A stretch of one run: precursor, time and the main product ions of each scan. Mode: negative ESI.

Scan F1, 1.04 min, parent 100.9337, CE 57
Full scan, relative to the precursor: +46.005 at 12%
peak_list <- data.frame(mz = c(99.9259, 100.9261, 100.9336, 99.9481),
  intensity = c(9999, 652, 130, 81))

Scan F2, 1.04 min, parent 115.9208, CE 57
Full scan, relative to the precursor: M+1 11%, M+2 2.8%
peak_list <- data.frame(mz = c(99.9259, 115.9208, 97.8221, 92.4181, 68.9467),
  intensity = c(9999, 1972, 1252, 1188, 1109))

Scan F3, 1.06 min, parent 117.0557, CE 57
peak_list <- data.frame(mz = c(99.9259, 73.0295, 100.9260),
  intensity = c(9999, 764, 705))

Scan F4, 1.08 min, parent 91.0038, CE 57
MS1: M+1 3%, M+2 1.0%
peak_list <- data.frame(mz = c(63.8219, 83.9157),
  intensity = c(9999, 9816))

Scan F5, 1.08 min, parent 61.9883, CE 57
peak_list <- data.frame(mz = c(61.9883),
  intensity = c(9999))

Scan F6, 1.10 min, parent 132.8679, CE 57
peak_list <- data.frame(mz = c(132.8679, 89.0150, 118.9707),
  intensity = c(9999, 140, 92))

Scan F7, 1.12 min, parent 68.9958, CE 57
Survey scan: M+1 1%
peak_list <- data.frame(mz = c(68.9958),
  intensity = c(9999))

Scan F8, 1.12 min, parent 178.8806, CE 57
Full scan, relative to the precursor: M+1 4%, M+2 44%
peak_list <- data.frame(mz = c(57.9756, 178.8806, 114.9363),
  intensity = c(9999, 9496, 4680))

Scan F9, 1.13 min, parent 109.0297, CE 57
peak_list <- data.frame(mz = c(109.0296, 82.1080),
  intensity = c(9999, 557))

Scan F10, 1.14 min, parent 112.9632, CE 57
peak_list <- data.frame(mz = c(68.9958),
  intensity = c(9999))

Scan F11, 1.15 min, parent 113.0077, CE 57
peak_list <- data.frame(mz = c(68.9958),
  intensity = c(9999))

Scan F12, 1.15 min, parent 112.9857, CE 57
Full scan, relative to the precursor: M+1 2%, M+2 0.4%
peak_list <- data.frame(mz = c(68.9958, 112.9857),
  intensity = c(9999, 381))

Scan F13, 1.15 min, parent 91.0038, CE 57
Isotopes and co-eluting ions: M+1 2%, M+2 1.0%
peak_list <- data.frame(mz = c(50.6695, 78.3527, 60.0707),
  intensity = c(9999, 9511, 8910))

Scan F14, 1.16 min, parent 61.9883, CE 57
peak_list <- data.frame(mz = c(61.9883),
  intensity = c(9999))

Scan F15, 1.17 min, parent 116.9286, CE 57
peak_list <- data.frame(mz = c(116.9286, 99.9259, 73.0295, 100.9259, 99.0090),
  intensity = c(9999, 7231, 3164, 263, 236))

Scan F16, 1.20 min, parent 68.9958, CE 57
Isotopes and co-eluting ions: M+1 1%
peak_list <- data.frame(mz = c(68.9958),
  intensity = c(9999))

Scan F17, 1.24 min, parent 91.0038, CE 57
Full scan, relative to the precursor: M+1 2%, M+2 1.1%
peak_list <- data.frame(mz = c(54.6440, 62.3025, 80.6902, 69.9398, 50.2141),
  intensity = c(9999, 9748, 9666, 8605, 8369))

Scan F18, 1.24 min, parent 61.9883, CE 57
peak_list <- data.frame(mz = c(61.9883),
  intensity = c(9999))

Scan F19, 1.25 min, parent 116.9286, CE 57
peak_list <- data.frame(mz = c(116.9286, 99.9259, 73.0295, 100.9260),
  intensity = c(9999, 7074, 882, 319))

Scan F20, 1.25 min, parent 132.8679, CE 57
peak_list <- data.frame(mz = c(132.8680, 118.8693),
  intensity = c(9999, 103))

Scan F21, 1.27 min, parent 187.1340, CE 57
peak_list <- data.frame(mz = c(159.8788, 99.9259, 141.8681, 115.9209, 61.9883, 116.9286, 187.1343, 99.9493, 175.9421, 159.8406, 59.0140, 144.9234, 52.8928, 142.8986),
  intensity = c(9999, 7665, 5834, 3562, 3076, 1592, 641, 518, 484, 281, 244, 243, 215, 206))

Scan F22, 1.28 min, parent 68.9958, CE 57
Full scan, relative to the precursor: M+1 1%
peak_list <- data.frame(mz = c(68.9958),
  intensity = c(9999))

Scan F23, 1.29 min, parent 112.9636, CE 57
peak_list <- data.frame(mz = c(68.9958),
  intensity = c(9999))

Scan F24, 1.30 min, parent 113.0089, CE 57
peak_list <- data.frame(mz = c(68.9958),
  intensity = c(9999))

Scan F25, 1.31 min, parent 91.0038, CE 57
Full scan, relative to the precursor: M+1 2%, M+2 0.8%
peak_list <- data.frame(mz = c(71.1727, 69.6936),
  intensity = c(9999, 9497))

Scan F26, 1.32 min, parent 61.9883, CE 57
peak_list <- data.frame(mz = c(61.9883),
  intensity = c(9999))

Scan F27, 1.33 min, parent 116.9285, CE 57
peak_list <- data.frame(mz = c(116.9286, 99.9259, 73.0295, 100.9260, 99.0089),
  intensity = c(9999, 6855, 2959, 340, 291))

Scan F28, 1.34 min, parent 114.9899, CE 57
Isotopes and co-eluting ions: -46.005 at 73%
peak_list <- data.frame(mz = c(68.9958, 97.9314, 98.0247, 72.0454, 114.9899, 69.9992),
  intensity = c(9999, 814, 429, 378, 344, 234))

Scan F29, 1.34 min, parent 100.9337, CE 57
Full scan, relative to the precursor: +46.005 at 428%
peak_list <- data.frame(mz = c(99.9258, 100.9258, 100.9462, 100.9607),
  intensity = c(9999, 408, 318, 312))

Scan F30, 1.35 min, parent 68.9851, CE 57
peak_list <- data.frame(mz = c(68.9958),
  intensity = c(9999))

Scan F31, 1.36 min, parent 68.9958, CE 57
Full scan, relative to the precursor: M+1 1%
peak_list <- data.frame(mz = c(68.9958),
  intensity = c(9999))

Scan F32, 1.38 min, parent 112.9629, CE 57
peak_list <- data.frame(mz = c(68.9958),
  intensity = c(9999))

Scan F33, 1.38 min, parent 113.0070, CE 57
peak_list <- data.frame(mz = c(68.9958),
  intensity = c(9999))

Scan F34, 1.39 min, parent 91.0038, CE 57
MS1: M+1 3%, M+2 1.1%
peak_list <- data.frame(mz = c(70.0385, 59.5301),
  intensity = c(9999, 9452))

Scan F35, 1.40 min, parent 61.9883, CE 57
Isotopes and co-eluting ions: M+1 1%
peak_list <- data.frame(mz = c(61.9883),
  intensity = c(9999))

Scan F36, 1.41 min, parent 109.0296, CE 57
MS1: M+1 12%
peak_list <- data.frame(mz = c(109.0296, 105.0683),
  intensity = c(9999, 678))

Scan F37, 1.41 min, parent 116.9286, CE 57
peak_list <- data.frame(mz = c(116.9286, 99.9259, 73.0296, 99.0089, 100.9259),
  intensity = c(9999, 7709, 3852, 364, 260))

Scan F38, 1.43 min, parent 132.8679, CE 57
peak_list <- data.frame(mz = c(132.8679, 52.0439, 53.9191, 59.0315),
  intensity = c(9999, 106, 77, 76))

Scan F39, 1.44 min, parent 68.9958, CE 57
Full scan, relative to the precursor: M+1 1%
peak_list <- data.frame(mz = c(68.9958),
  intensity = c(9999))

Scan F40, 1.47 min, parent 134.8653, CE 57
peak_list <- data.frame(mz = c(134.8654, 107.0360, 68.0404),
  intensity = c(9999, 111, 70))

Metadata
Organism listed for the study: Eggerthella lenta
MS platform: Thermo Q Exactive HF hybrid Orbitrap
Sample: strain: 2243; time point: TP3; material: Bacterial culture supernatant; sample: HR_2243_TP3i_2; arg group: HR
Dataset: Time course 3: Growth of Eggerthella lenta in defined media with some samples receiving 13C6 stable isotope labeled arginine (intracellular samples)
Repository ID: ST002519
